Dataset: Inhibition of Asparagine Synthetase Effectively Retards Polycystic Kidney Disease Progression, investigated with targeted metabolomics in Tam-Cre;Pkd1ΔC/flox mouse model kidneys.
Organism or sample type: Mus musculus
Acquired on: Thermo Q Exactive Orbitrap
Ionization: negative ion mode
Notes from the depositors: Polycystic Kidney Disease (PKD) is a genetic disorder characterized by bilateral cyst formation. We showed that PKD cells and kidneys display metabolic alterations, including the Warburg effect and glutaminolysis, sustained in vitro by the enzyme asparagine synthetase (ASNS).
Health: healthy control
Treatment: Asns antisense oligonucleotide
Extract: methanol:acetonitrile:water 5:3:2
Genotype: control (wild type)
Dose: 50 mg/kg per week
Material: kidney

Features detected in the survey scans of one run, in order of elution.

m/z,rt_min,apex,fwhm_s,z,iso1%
165.056,1.80,1.1e5,1,-,-
239.129,1.80,1.0e5,1,-,-
200.129,1.80,9.4e4,1,-,-
213.113,1.80,7.8e4,4,-,-
273.134,1.80,7.6e4,13,-,-
494.639,1.80,7.0e4,1,1,43
285.171,1.80,6.8e4,2,-,-
472.626,1.80,6.8e4,1,-,-
244.985,1.80,5.7e4,2,-,-
531.245,1.80,5.3e4,1,-,-
236.096,1.80,3.0e5,1,-,-
234.064,1.80,2.5e5,1,2,27
417.213,1.80,2.2e5,1,-,-
589.707,1.80,2.1e5,1,2,49
377.070,1.80,1.8e5,1,-,-
227.129,1.80,1.4e5,5,-,-
485.634,1.80,1.2e5,1,-,-
244.155,1.80,1.2e5,1,-,-
269.139,1.80,1.0e5,2,-,-
415.197,1.80,9.1e4,2,-,-
300.091,1.80,7.2e4,1,-,-
283.155,1.80,7.0e4,4,-,-
313.177,1.80,6.3e4,1,-,-
247.072,1.81,2.0e5,1,2,34
202.091,1.81,1.8e5,1,-,-
483.152,1.81,1.7e5,1,-,-
257.139,1.81,1.4e5,2,-,-
473.634,1.81,1.4e5,1,-,-
242.070,1.81,1.3e5,1,-,-
363.218,1.81,9.1e4,1,-,-
486.228,1.81,8.1e4,1,-,-
283.166,1.81,8.1e4,2,-,-
193.090,1.81,7.9e4,2,-,-
211.098,1.81,7.5e4,2,-,-
245.139,1.81,2.1e5,2,-,-
486.642,1.81,1.9e5,1,-,-
193.087,1.81,1.2e5,2,-,-
255.070,1.81,1.1e5,1,-,-
508.655,1.81,8.2e4,1,-,-
521.663,1.81,8.0e4,1,-,-
287.114,1.81,6.4e4,8,-,-
226.145,1.81,6.2e4,2,-,-
269.151,1.81,5.7e4,1,-,-
276.128,1.81,5.2e4,2,-,-
329.191,1.82,4.7e5,2,1,20
301.166,1.82,3.6e5,2,1,20
115.076,1.82,3.1e5,2,-,-
173.118,1.82,2.8e5,3,-,-
519.149,1.82,1.6e5,1,1,30
281.143,1.82,1.3e5,1,-,-
499.650,1.82,1.3e5,1,-,-
87.045,1.82,9.8e4,33,-,-
243.124,1.82,8.1e4,5,-,-
301.202,1.82,6.5e4,3,-,-
235.097,1.82,6.5e4,1,-,-
389.182,1.82,5.4e4,11,-,-
476.796,1.82,5.5e5,1,-,-
509.808,1.82,4.0e5,1,-,-
112.986,1.82,3.6e5,7,-,-
487.650,1.82,2.6e5,1,2,40
560.753,1.82,2.2e5,1,-,-
442.817,1.82,2.2e5,1,-,-
562.751,1.82,2.2e5,1,-,-
542.742,1.82,1.1e5,1,-,-
511.183,1.82,1.0e5,1,-,-
512.657,1.82,8.6e4,1,-,-
283.119,1.82,8.2e4,8,-,-
285.126,1.82,8.0e4,1,-,-
289.166,1.82,6.2e4,3,-,-
446.813,1.82,6.0e4,1,-,-
73.041,1.82,5.4e4,52,-,-
503.815,1.83,4.6e5,1,-,-
500.658,1.83,2.8e5,1,2,47
121.030,1.83,2.4e5,4,-,-
298.156,1.83,2.3e5,2,-,-
444.815,1.83,2.0e5,1,-,-
484.786,1.83,2.0e5,1,-,-
241.144,1.83,1.7e5,4,-,-
279.127,1.83,1.6e5,2,-,-
544.740,1.83,1.4e5,1,-,-
558.755,1.83,9.8e4,1,-,-
355.029,1.83,8.5e4,4,-,-
297.171,1.83,8.4e4,2,-,-
301.121,1.83,7.4e4,1,-,-
666.889,1.83,7.3e4,1,-,-
664.892,1.83,7.3e4,1,-,-
209.085,1.83,6.4e4,2,-,-
522.670,1.83,5.7e4,1,-,-
148.040,1.83,5.3e4,8,-,-
127.001,1.83,5.7e5,12,-,-
431.229,1.83,5.6e5,2,1,27
328.213,1.83,4.9e5,1,1,13
331.140,1.83,1.9e5,3,1,23
262.096,1.83,1.9e5,1,-,-
175.080,1.83,1.9e5,4,-,-
329.161,1.83,1.5e5,3,-,-
269.085,1.83,1.1e5,1,-,-
172.106,1.83,9.9e4,4,-,-
187.098,1.83,8.7e4,5,-,-
142.020,1.83,7.5e4,6,-,-
